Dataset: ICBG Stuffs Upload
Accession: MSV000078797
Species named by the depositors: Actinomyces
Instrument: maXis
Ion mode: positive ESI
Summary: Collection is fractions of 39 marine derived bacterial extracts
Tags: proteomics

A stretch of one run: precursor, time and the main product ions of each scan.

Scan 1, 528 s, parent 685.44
Product m/z|RelativeIntensity
149.13|0.11
158.97|0.18
168.81|0.09
208.46|0.09
209.11|0.10
230.93|0.11
230.98|0.09
242.15|0.10
277.08|0.10
285.96|0.10
343.23|0.09
347.25|0.09
366.92|0.11
383.20|0.09
404.20|0.12
477.36|0.09
505.85|0.09
597.23|0.09
613.51|0.10
615.48|0.12
621.29|0.09
625.31|0.10
635.41|0.12
641.46|0.10
668.12|0.10
676.59|0.12
681.95|0.09
682.42|0.09
682.78|0.10
683.09|0.09
683.12|0.10
683.61|0.14
683.78|0.11
685.44|1.00
685.53|0.14
685.58|0.13

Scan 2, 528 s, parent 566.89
Product m/z|RelativeIntensity
68.53|0.21
71.91|0.19
88.98|0.20
89.98|0.25
90.98|0.16
97.10|0.15
121.97|0.15
158.96|1.00
163.00|0.17
178.92|0.23
182.09|0.14
215.47|0.19
217.08|0.19
218.91|0.19
226.95|0.95
329.15|0.17
359.13|0.17
366.90|0.16
427.34|0.18
434.85|0.23
479.22|0.21
487.33|0.18
488.82|0.23
502.85|0.25
510.14|0.18
526.42|0.21
534.29|0.24
535.33|0.19
557.43|0.15
563.36|0.17
563.41|0.18
563.48|0.17
563.53|0.16
565.29|0.18
566.67|0.21
566.88|0.25

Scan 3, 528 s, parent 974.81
Product m/z|RelativeIntensity
56.90|0.16
100.72|0.16
158.97|0.41
202.05|0.14
216.93|0.18
226.95|1.00
243.95|0.14
294.94|0.24
301.22|0.14
311.23|0.18
330.25|0.15
331.01|0.20
362.92|0.47
375.90|0.15
406.95|0.14
430.91|0.78
431.92|0.15
450.85|0.14
472.23|0.15
495.38|0.13
498.89|0.28
499.91|0.13
515.37|0.16
519.87|0.16
568.97|0.16
587.48|0.14
694.08|0.15
702.56|0.14
728.23|0.13
761.67|0.19
767.21|0.13
770.87|0.23
789.32|0.14
874.60|0.14
912.25|0.14
975.16|0.16

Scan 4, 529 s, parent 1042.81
Product m/z|RelativeIntensity
58.17|0.16
113.14|0.18
140.82|0.24
142.71|0.17
158.96|0.19
167.04|0.21
171.41|0.16
226.95|1.00
227.07|0.17
227.96|0.17
236.64|0.17
309.18|0.23
362.92|0.61
377.21|0.21
385.19|0.17
399.21|0.23
400.06|0.18
430.91|0.89
430.97|0.17
433.18|0.19
467.36|0.17
474.91|0.17
498.89|0.20
532.48|0.18
567.99|0.17
634.88|0.18
638.38|0.20
671.27|0.18
671.36|0.20
685.39|0.17
685.43|0.22
687.51|0.19
719.37|0.17
765.67|0.20
842.80|0.17
1038.97|0.20

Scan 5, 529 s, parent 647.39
Product m/z|RelativeIntensity
132.99|0.30
163.08|0.40
195.05|0.30
222.91|0.38
226.95|0.33
249.17|0.32
262.90|0.38
284.88|0.33
298.93|0.41
308.91|0.30
333.20|0.34
342.95|0.31
344.93|0.33
373.16|0.33
389.25|0.35
403.32|0.30
417.33|0.31
420.85|0.55
424.88|0.30
425.17|0.34
429.32|0.40
481.23|0.36
505.40|0.30
511.44|0.38
555.38|0.33
569.43|0.30
587.53|0.33
612.92|0.30
613.41|0.32
628.77|0.33
629.42|0.34
638.81|0.39
644.09|0.34
644.42|0.31
645.53|0.42
647.38|1.00

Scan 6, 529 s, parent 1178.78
Product m/z|RelativeIntensity
58.98|0.23
77.62|0.25
158.98|0.30
184.89|0.27
199.06|0.27
221.35|0.21
226.02|0.26
226.16|0.23
226.95|1.00
227.96|0.33
242.38|0.29
258.61|0.24
270.97|0.28
277.10|0.24
302.21|0.22
348.22|0.21
351.08|0.21
362.92|0.36
363.02|0.27
369.94|0.21
406.94|0.22
411.24|0.22
430.91|0.41
445.36|0.23
538.87|0.30
608.91|0.21
661.31|0.21
662.84|0.24
682.33|0.23
702.90|0.23
703.84|0.21
713.22|0.23
776.31|0.21
787.86|0.21
831.69|0.21
841.09|0.33

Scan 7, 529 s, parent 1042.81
Product m/z|RelativeIntensity
99.25|0.13
139.07|0.11
154.29|0.12
156.84|0.11
158.96|0.12
178.01|0.12
198.43|0.12
212.74|0.11
216.19|0.11
226.95|1.00
228.96|0.13
256.96|0.12
267.20|0.14
304.01|0.12
315.19|0.10
317.26|0.10
331.19|0.12
340.29|0.11
362.93|0.13
364.98|0.11
385.09|0.12
430.91|0.37
434.88|0.14
465.23|0.14
498.90|0.21
570.87|0.10
577.14|0.11
629.77|0.11
685.44|0.11
699.31|0.13
767.67|0.13
808.85|0.11
838.82|0.10
945.20|0.12
978.93|0.12
1043.21|0.12

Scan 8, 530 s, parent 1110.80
Product m/z|RelativeIntensity
135.01|0.22
151.17|0.25
158.96|0.32
171.86|0.18
203.03|0.24
226.95|1.00
228.27|0.28
242.93|0.18
247.09|0.23
271.07|0.22
297.71|0.24
301.21|0.24
307.15|0.21
331.15|0.19
343.15|0.19
353.17|0.19
354.63|0.21
362.92|0.58
388.89|0.24
430.91|0.63
467.23|0.18
498.89|0.46
498.99|0.20
514.32|0.22
554.83|0.21
556.79|0.22
566.88|0.34
571.18|0.18
608.99|0.21
620.85|0.19
747.69|0.22
761.85|0.20
771.50|0.18
788.69|0.25
863.68|0.19
1108.66|0.19

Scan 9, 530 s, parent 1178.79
Product m/z|RelativeIntensity
90.98|0.11
130.99|0.15
141.79|0.12
159.97|0.19
170.48|0.18
207.21|0.11
226.95|1.00
226.98|0.19
227.95|0.12
237.14|0.13
245.04|0.12
294.95|0.11
310.14|0.13
352.92|0.12
362.93|0.20
372.18|0.11
420.90|0.12
430.91|0.33
437.24|0.13
498.89|0.30
530.22|0.11
544.86|0.12
565.14|0.11
566.88|0.29
570.87|0.14
619.32|0.12
624.74|0.12
634.88|0.21
638.56|0.11
679.85|0.13
770.86|0.12
783.80|0.19
850.86|0.12
890.03|0.19
921.65|0.12
933.68|0.15

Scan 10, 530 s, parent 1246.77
Product m/z|RelativeIntensity
63.68|0.26
94.00|0.31
158.96|0.34
158.99|0.27
159.97|0.23
200.95|0.23
226.95|1.00
241.93|0.28
244.92|0.27
294.93|0.27
362.93|0.84
363.92|0.24
368.86|0.25
371.17|0.29
379.91|0.27
404.94|0.25
430.90|0.43
465.20|0.24
477.80|0.23
483.33|0.29
498.90|0.32
566.88|0.32
566.92|0.41
633.48|0.25
634.87|0.32
638.86|0.36
702.91|0.29
703.39|0.24
770.85|0.26
770.91|0.27
775.83|0.32
815.82|0.30
840.10|0.30
846.63|0.24
868.29|0.27
950.47|0.27

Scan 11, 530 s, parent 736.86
Product m/z|RelativeIntensity
54.31|0.21
131.04|0.21
151.15|0.21
158.96|0.24
207.18|0.17
226.95|1.00
255.17|0.16
264.12|0.17
328.04|0.18
368.96|0.16
396.20|0.15
401.10|0.16
411.16|0.18
430.91|0.23
461.28|0.19
474.43|0.17
491.35|0.15
495.30|0.16
530.29|0.16
566.56|0.15
593.38|0.15
599.51|0.15
612.42|0.24
618.44|0.15
625.40|0.16
662.47|0.15
683.65|0.19
691.74|0.16
715.46|0.23
717.49|0.19
733.58|0.15
736.50|0.49
736.63|0.16
736.71|0.18
736.97|0.17
737.01|0.23

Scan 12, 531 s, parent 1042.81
Product m/z|RelativeIntensity
96.92|0.15
155.06|0.13
158.96|0.43
206.66|0.15
226.95|1.00
268.96|0.14
294.99|0.17
301.20|0.13
331.54|0.14
335.98|0.18
341.41|0.23
362.93|0.32
363.59|0.18
363.94|0.13
371.18|0.16
377.23|0.13
430.92|0.88
431.93|0.17
457.70|0.15
459.10|0.15
480.03|0.14
482.22|0.13
498.90|0.35
499.90|0.15
501.32|0.15
515.90|0.15
565.14|0.14
566.89|0.21
570.46|0.14
736.08|0.15
738.13|0.13
858.66|0.19
901.06|0.14
992.82|0.14
1040.76|0.14
1042.77|0.14

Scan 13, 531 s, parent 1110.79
Product m/z|RelativeIntensity
158.96|0.30
160.17|0.24
181.09|0.24
205.61|0.29
226.95|1.00
228.96|0.26
242.92|0.29
259.15|0.23
270.98|0.26
294.94|0.46
318.17|0.30
327.25|0.26
341.81|0.26
362.93|0.84
363.92|0.23
409.12|0.28
430.91|0.99
432.93|0.26
438.28|0.26
465.21|0.26
466.21|0.23
498.93|0.28
538.66|0.29
551.29|0.28
566.79|0.23
566.90|0.24
568.88|0.23
612.32|0.25
634.87|0.34
651.88|0.26
665.64|0.23
700.49|0.24
702.87|0.24
742.82|0.25
771.39|0.27
979.39|0.24

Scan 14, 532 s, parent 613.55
Product m/z|RelativeIntensity
120.99|0.41
150.98|0.32
163.14|0.28
226.95|0.26
227.95|0.26
255.16|0.32
270.08|0.34
270.97|0.31
274.09|0.30
276.97|0.28
283.25|0.29
305.13|0.28
349.29|0.39
360.25|0.30
383.25|0.27
415.34|0.36
477.24|0.28
481.83|0.28
526.42|0.27
543.24|0.28
553.48|0.42
557.39|0.28
583.39|0.42
588.88|0.27
590.05|0.34
590.09|0.45
610.07|0.33
610.76|0.32
611.39|0.50
611.53|0.28
611.65|0.32
613.40|0.36
613.45|0.28
613.54|1.00
613.61|0.37
613.90|0.34

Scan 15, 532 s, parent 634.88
Product m/z|RelativeIntensity
49.66|0.09
52.34|0.11
63.80|0.12
78.47|0.09
82.11|0.08
90.99|0.09
113.50|0.09
123.09|0.08
150.58|0.08
151.03|0.08
158.96|1.00
160.00|0.09
164.59|0.10
178.91|0.08
179.07|0.08
181.37|0.12
216.93|0.11
226.95|0.75
240.91|0.08
266.11|0.11
273.15|0.10
311.30|0.11
329.23|0.09
349.21|0.10
415.36|0.09
427.32|0.09
434.89|0.10
446.28|0.09
499.40|0.09
568.70|0.11
605.38|0.09
611.40|0.11
629.07|0.09
631.86|0.09
633.00|0.11
634.53|0.09

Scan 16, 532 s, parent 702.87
Product m/z|RelativeIntensity
62.97|0.08
158.15|0.08
158.96|0.62
159.98|0.14
163.11|0.08
226.95|1.00
227.96|0.07
241.13|0.07
303.13|0.10
329.24|0.08
362.91|0.11
405.26|0.07
445.35|0.09
447.96|0.07
451.87|0.07
463.29|0.08
475.29|0.09
499.38|0.07
523.48|0.08
535.19|0.12
559.41|0.09
564.99|0.08
586.90|0.07
591.43|0.08
641.55|0.07
643.52|0.08
669.43|0.10
670.97|0.08
681.78|0.10
699.59|0.08
700.54|0.08
700.62|0.08
700.67|0.08
700.97|0.08
702.53|0.13
702.99|0.07

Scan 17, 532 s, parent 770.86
Product m/z|RelativeIntensity
82.90|0.07
90.98|0.06
110.29|0.07
152.57|0.08
156.00|0.07
158.97|0.15
221.04|0.07
223.91|0.08
226.95|1.00
264.89|0.08
327.16|0.09
329.17|0.07
340.94|0.07
362.87|0.07
362.92|0.14
363.92|0.08
371.88|0.07
392.84|0.08
428.36|0.08
442.38|0.09
465.09|0.07
479.27|0.08
498.88|0.07
502.90|0.07
531.69|0.06
543.37|0.07
604.84|0.09
613.55|0.07
655.63|0.07
744.15|0.08
744.84|0.07
749.49|0.07
768.00|0.09
770.49|0.08
770.65|0.07
770.97|0.06

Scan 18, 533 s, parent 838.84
Product m/z|RelativeIntensity
50.74|0.08
83.31|0.10
92.78|0.08
155.52|0.09
158.96|0.40
205.08|0.09
226.09|0.09
226.95|1.00
245.76|0.12
293.17|0.07
294.93|0.23
329.24|0.07
362.92|0.31
366.95|0.09
377.26|0.08
409.16|0.07
411.12|0.07
413.24|0.08
430.28|0.08
430.91|0.17
437.19|0.07
443.34|0.07
445.05|0.07
450.16|0.08
452.27|0.08
559.45|0.07
560.47|0.10
610.50|0.08
633.56|0.07
686.60|0.07
714.03|0.08
780.67|0.07
809.52|0.08
836.61|0.08
837.08|0.08
838.55|0.07

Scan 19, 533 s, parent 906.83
Product m/z|RelativeIntensity
93.40|0.13
94.35|0.13
116.00|0.12
125.16|0.14
135.00|0.14
158.97|0.34
159.97|0.14
175.96|0.18
183.22|0.13
226.95|1.00
229.96|0.12
230.93|0.14
245.09|0.12
254.48|0.14
279.67|0.14
298.92|0.16
311.92|0.13
323.05|0.14
362.92|0.87
377.58|0.12
430.91|0.54
431.84|0.12
431.92|0.23
439.12|0.15
490.43|0.12
498.90|0.17
500.14|0.13
529.46|0.13
566.89|0.18
653.94|0.13
779.22|0.12
840.40|0.12
847.70|0.13
858.50|0.14
873.09|0.14
904.61|0.16

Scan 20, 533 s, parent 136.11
Product m/z|RelativeIntensity
53.87|0.29
106.07|0.42
107.07|0.14
120.09|0.32
121.09|1.00
122.10|0.28
128.00|0.12
136.11|0.31

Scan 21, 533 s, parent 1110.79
Product m/z|RelativeIntensity
68.13|0.13
158.96|0.12
180.99|0.14
197.21|0.19
221.57|0.17
226.95|1.00
251.17|0.12
265.14|0.15
271.93|0.16
279.15|0.13
302.22|0.12
334.95|0.14
338.98|0.14
362.93|0.42
363.93|0.13
364.16|0.14
366.89|0.12
369.87|0.14
395.21|0.19
397.23|0.19
403.20|0.13
414.15|0.13
427.91|0.17
430.92|0.35
443.37|0.15
446.26|0.15
496.99|0.12
498.90|0.14
566.86|0.14
566.89|0.13
595.80|0.15
661.48|0.14
771.29|0.16
812.63|0.16
827.91|0.13
981.85|0.13

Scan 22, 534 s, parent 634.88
Product m/z|RelativeIntensity
63.64|0.07
90.20|0.08
90.97|0.15
121.07|0.09
123.07|0.10
158.96|1.00
159.97|0.10
162.02|0.10
162.99|0.08
195.51|0.10
202.98|0.08
225.09|0.09
226.95|0.87
230.93|0.08
253.29|0.08
283.27|0.10
297.00|0.07
354.58|0.09
366.93|0.09
371.73|0.12
375.24|0.08
379.21|0.08
511.86|0.10
545.51|0.08
553.27|0.08
564.38|0.08
579.72|0.12
597.54|0.09
598.61|0.09
610.09|0.09
610.40|0.09
616.15|0.08
622.68|0.09
631.39|0.09
634.77|0.10
635.08|0.09

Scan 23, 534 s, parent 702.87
Product m/z|RelativeIntensity
45.49|0.08
67.30|0.07
131.60|0.11
132.99|0.08
141.56|0.09
143.21|0.07
158.96|0.56
191.13|0.08
209.07|0.07
226.95|1.00
226.99|0.11
227.96|0.07
259.06|0.08
272.06|0.08
298.92|0.10
306.13|0.07
341.30|0.08
362.92|0.19
430.91|0.12
434.88|0.12
439.56|0.08
487.36|0.09
489.36|0.08
553.33|0.08
558.49|0.08
600.51|0.09
661.49|0.08
666.44|0.10
669.41|0.07
676.74|0.11
683.13|0.08
699.63|0.09
699.69|0.09
699.96|0.13
701.14|0.08
703.13|0.08

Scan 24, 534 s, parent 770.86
Product m/z|RelativeIntensity
67.73|0.09
110.40|0.07
123.21|0.08
158.96|0.26
159.98|0.08
163.03|0.07
196.39|0.08
197.97|0.07
223.09|0.07
224.91|0.08
226.95|1.00
230.92|0.08
277.14|0.07
294.92|0.07
299.91|0.08
354.90|0.07
362.92|0.11
363.93|0.08
370.87|0.08
459.34|0.07
569.52|0.08
603.49|0.08
634.19|0.07
642.55|0.08
705.60|0.07
708.75|0.07
713.48|0.07
749.15|0.08
752.67|0.07
767.66|0.08
768.01|0.07
768.44|0.07
768.62|0.10
770.54|0.10
770.62|0.07
770.86|0.07

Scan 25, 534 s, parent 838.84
Product m/z|RelativeIntensity
59.65|0.07
77.26|0.09
78.50|0.07
115.79|0.07
123.05|0.07
135.09|0.08
143.20|0.08
154.98|0.07
158.97|0.26
192.73|0.07
209.07|0.08
210.08|0.07
211.09|0.08
216.93|0.07
226.95|1.00
227.00|0.07
294.94|0.08
298.01|0.07
303.12|0.08
303.19|0.07
362.93|0.48
412.10|0.08
430.91|0.15
432.90|0.09
457.24|0.07
498.93|0.07
510.78|0.08
634.86|0.08
669.53|0.07
690.47|0.08
741.83|0.09
756.63|0.09
794.86|0.08
814.21|0.08
817.90|0.09
835.46|0.10

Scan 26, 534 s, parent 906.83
Product m/z|RelativeIntensity
60.89|0.11
107.97|0.10
111.69|0.10
146.06|0.11
150.93|0.09
153.06|0.10
158.96|0.24
161.98|0.09
176.98|0.09
217.08|0.12
226.95|1.00
227.95|0.09
228.23|0.12
228.96|0.13
228.99|0.11
232.09|0.12
270.97|0.09
285.85|0.09
294.94|0.18
294.97|0.11
351.90|0.13
362.92|0.25
430.91|0.28
431.25|0.09
432.97|0.09
498.91|0.16
505.33|0.12
551.37|0.10
637.53|0.10
774.85|0.09
840.42|0.10
843.72|0.09
848.39|0.10
873.62|0.10
879.00|0.10
906.59|0.09

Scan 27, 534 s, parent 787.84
Product m/z|RelativeIntensity
52.31|0.44
69.82|0.33
106.95|0.42
116.84|0.36
158.96|1.00
175.03|0.44
204.18|0.53
219.17|0.47
226.95|0.83
262.90|0.44
311.93|0.32
313.04|0.33
330.15|0.33
340.93|0.35
343.08|0.33
351.18|0.36
379.11|0.40
390.71|0.41
418.85|0.35
487.43|0.33
492.55|0.35
532.76|0.39
547.00|0.33
573.86|0.36
583.41|0.36
726.47|0.37
740.85|0.43
742.12|0.33
751.12|0.33
753.56|0.43
760.03|0.44
783.86|0.33
784.64|0.35
785.53|0.33
787.45|0.44
787.59|0.34

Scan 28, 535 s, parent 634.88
Product m/z|RelativeIntensity
47.33|0.06
70.59|0.06
97.06|0.06
97.09|0.06
103.10|0.08
113.08|0.06
117.84|0.06
123.04|0.06
137.07|0.07
139.07|0.06
143.78|0.09
158.96|1.00
159.96|0.12
161.30|0.07
200.25|0.07
209.11|0.06
226.95|0.49
227.96|0.09
267.16|0.06
283.19|0.08
292.99|0.06
311.30|0.06
386.14|0.06
485.26|0.07
511.66|0.09
513.44|0.07
532.38|0.06
566.34|0.08
567.46|0.06
589.53|0.07
614.08|0.08
614.75|0.08
616.04|0.07
631.42|0.06
632.39|0.06
635.08|0.07

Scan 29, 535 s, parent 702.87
Product m/z|RelativeIntensity
49.55|0.09
89.47|0.12
112.01|0.10
119.88|0.09
133.51|0.11
158.75|0.11
158.96|0.52
159.97|0.21
193.12|0.12
194.52|0.09
208.18|0.11
226.95|1.00
227.96|0.19
243.13|0.09
247.06|0.11
285.07|0.10
293.14|0.13
321.17|0.10
415.26|0.09
430.92|0.15
437.19|0.11
461.39|0.10
492.87|0.11
502.90|0.10
579.98|0.09
598.50|0.10
601.35|0.11
636.48|0.10
637.55|0.10
642.65|0.09
661.53|0.09
671.44|0.12
685.94|0.14
699.58|0.12
699.97|0.11
702.91|0.10

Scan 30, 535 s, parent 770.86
Product m/z|RelativeIntensity
49.28|0.10
86.93|0.09
90.97|0.08
113.08|0.08
113.16|0.08
138.55|0.09
158.96|0.34
159.00|0.08
191.15|0.10
226.95|1.00
227.02|0.08
291.08|0.08
294.86|0.09
294.94|0.09
298.95|0.08
362.93|0.20
363.00|0.07
397.31|0.09
403.26|0.09
417.31|0.08
430.91|0.11
486.32|0.08
549.85|0.09
576.36|0.09
610.89|0.08
615.48|0.10
635.48|0.08
642.16|0.12
647.50|0.08
726.51|0.09
737.49|0.08
738.49|0.11
750.83|0.08
770.70|0.08
770.75|0.12
771.18|0.15

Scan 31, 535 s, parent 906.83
Product m/z|RelativeIntensity
69.31|0.09
90.84|0.11
107.96|0.12
125.13|0.12
137.62|0.10
141.67|0.10
158.96|0.26
158.99|0.12
162.02|0.09
179.11|0.10
203.36|0.10
226.95|1.00
227.09|0.09
227.96|0.09
256.08|0.15
277.19|0.10
314.14|0.15
362.93|0.37
362.97|0.17
413.80|0.09
430.91|0.46
447.28|0.11
460.58|0.10
483.07|0.09
486.13|0.10
494.93|0.10
687.11|0.10
706.77|0.10
759.75|0.12
769.40|0.10
771.65|0.09
881.82|0.10
902.62|0.11
903.12|0.11
903.21|0.10
904.60|0.10

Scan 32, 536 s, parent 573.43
Product m/z|RelativeIntensity
94.84|0.49
158.96|0.21
164.94|0.13
175.04|0.20
177.13|0.16
234.99|0.19
273.17|0.16
317.17|0.15
330.10|0.18
344.84|0.14
359.37|0.16
371.15|0.16
372.14|0.14
372.17|0.17
415.36|0.15
429.25|0.17
435.36|0.14
445.35|0.15
466.38|0.15
471.80|0.14
497.34|0.14
501.33|0.22
517.39|0.15
527.38|0.18
529.37|0.17
539.35|0.22
541.36|0.15
548.34|0.20
551.40|0.21
557.46|0.16
570.37|0.19
570.44|0.17
571.46|0.27
571.50|0.32
573.43|1.00
573.50|0.22

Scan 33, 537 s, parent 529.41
Product m/z|RelativeIntensity
96.32|0.13
140.08|0.12
158.96|0.15
162.50|0.17
164.82|0.16
190.09|0.14
191.90|0.13
226.95|0.28
250.30|0.11
254.75|0.17
259.06|0.12
261.19|0.14
265.14|0.12
329.24|0.27
334.85|0.13
343.22|0.12
371.21|0.11
386.17|0.19
395.16|0.13
431.41|0.15
438.73|0.12
441.34|0.11
447.28|0.14
464.45|0.11
471.49|0.11
473.34|0.13
485.28|0.11
492.28|0.16
509.26|0.11
525.85|0.19
526.30|0.19
526.34|0.15
527.35|0.15
527.42|0.11
529.41|1.00
529.53|0.17

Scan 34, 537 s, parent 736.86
Product m/z|RelativeIntensity
118.14|0.27
133.95|0.30
135.00|0.30
154.10|0.36
158.97|0.32
184.98|0.33
186.31|0.31
226.95|1.00
241.04|0.30
256.09|0.36
263.44|0.32
327.13|0.27
357.25|0.31
362.94|0.29
366.91|0.35
371.16|0.27
393.89|0.27
394.35|0.30
409.26|0.34
456.87|0.32
465.21|0.36
488.05|0.27
535.41|0.27
541.33|0.27
568.41|0.31
578.79|0.44
623.39|0.29
634.05|0.30
663.89|0.30
680.89|0.31
701.48|0.28
711.85|0.38
712.46|0.41
733.55|0.31
736.47|0.39
736.48|0.29

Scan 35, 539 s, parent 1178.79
Product m/z|RelativeIntensity
73.34|0.17
147.01|0.18
218.92|0.15
226.95|1.00
228.95|0.15
232.93|0.19
243.49|0.20
259.93|0.17
286.16|0.17
294.95|0.17
329.23|0.38
345.17|0.15
362.93|0.26
363.96|0.19
374.22|0.17
453.17|0.16
456.64|0.20
465.21|0.16
466.23|0.25
487.69|0.23
498.90|0.18
521.14|0.17
527.13|0.17
566.88|0.22
575.81|0.18
634.85|0.17
634.89|0.17
635.11|0.17
646.39|0.17
718.41|0.22
727.68|0.18
814.72|0.17
862.91|0.15
941.77|0.15
974.81|0.21
1023.28|0.15

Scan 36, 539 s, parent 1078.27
Product m/z|RelativeIntensity
135.00|0.36
158.95|0.38
166.94|0.41
226.95|0.89
227.95|0.43
228.95|0.51
237.11|0.43
283.11|0.38
298.03|0.35
302.93|0.50
329.25|1.00
359.03|0.35
360.01|0.41
362.93|0.41
391.26|0.54
426.13|0.37
430.91|0.37
432.71|0.35
432.94|0.47
441.31|0.39
465.22|0.89
533.32|0.37
542.88|0.60
670.20|0.37
700.86|0.38
705.48|0.37
736.45|0.38
798.05|0.40
918.75|0.41
989.57|0.42
1010.75|0.39
1075.19|0.37
1076.17|0.38
1078.24|0.63
1078.26|0.41
1078.29|0.51

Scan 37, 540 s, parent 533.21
Product m/z|RelativeIntensity
124.05|0.25
133.10|0.26
136.10|0.32
158.97|0.22
172.02|0.24
191.14|0.27
195.04|0.20
201.05|0.35
221.31|0.38
226.95|0.23
236.53|0.29
276.14|0.22
319.23|0.27
321.18|0.32
329.19|0.22
329.24|1.00
330.25|0.34
378.26|0.23
396.47|0.19
400.22|0.26
451.32|0.31
473.41|0.22
475.30|0.20
475.39|0.29
487.33|0.26
495.25|0.24
501.43|0.19
514.39|0.27
515.36|0.22
528.03|0.19
531.18|0.23
531.36|0.34
531.45|0.66
533.32|0.23
533.36|0.63
533.42|0.25

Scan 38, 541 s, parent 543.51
Product m/z|RelativeIntensity
123.04|0.33
125.02|0.41
125.09|0.42
134.48|0.31
135.00|0.76
135.19|0.32
156.98|0.41
179.07|0.38
188.98|0.48
195.13|0.40
208.94|0.53
218.20|0.41
226.94|0.30
231.10|0.39
270.97|0.31
289.12|0.31
333.28|0.43
366.89|0.43
385.22|0.36
401.22|0.44
458.42|0.33
477.31|0.33
481.20|0.38
487.36|0.55
525.33|0.33
527.44|0.85
540.43|0.36
540.86|0.43
541.11|0.33
541.34|0.37
541.43|0.31
541.48|0.37
541.52|0.32
543.40|0.43
543.51|1.00
543.57|0.41

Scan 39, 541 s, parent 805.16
Product m/z|RelativeIntensity
61.46|0.30
108.07|0.24
140.09|0.25
142.79|0.22
143.70|0.28
156.92|0.27
158.96|0.27
168.05|0.38
197.97|0.23
200.12|0.23
216.93|0.28
226.95|0.71
227.04|0.24
230.92|0.23
284.85|0.28
297.09|0.28
305.88|0.31
317.17|0.32
329.25|1.00
330.25|0.22
343.22|0.23
361.27|0.28
362.93|0.69
415.84|0.22
450.29|0.33
465.21|0.92
466.21|0.30
469.20|0.22
470.22|0.25
473.42|0.27
478.29|0.24
593.17|0.23
610.56|0.24
737.49|0.36
749.66|0.30
763.58|0.25

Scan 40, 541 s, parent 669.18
Product m/z|RelativeIntensity
63.81|0.49
97.02|0.47
135.00|0.37
169.05|0.44
175.95|0.39
195.09|0.45
206.55|0.44
208.93|0.38
215.02|0.41
226.95|1.00
230.93|0.45
270.98|0.44
283.25|0.56
283.27|0.50
289.18|0.38
301.30|0.52
311.29|0.79
329.24|0.71
389.33|0.38
415.43|0.41
435.47|0.41
469.38|0.42
503.29|0.45
530.30|0.55
545.34|0.40
566.91|0.41
599.54|0.41
601.49|0.43
628.09|0.46
630.38|0.42
634.44|0.41
643.44|0.44
665.45|0.38
666.41|0.42
667.05|0.62
667.45|0.94
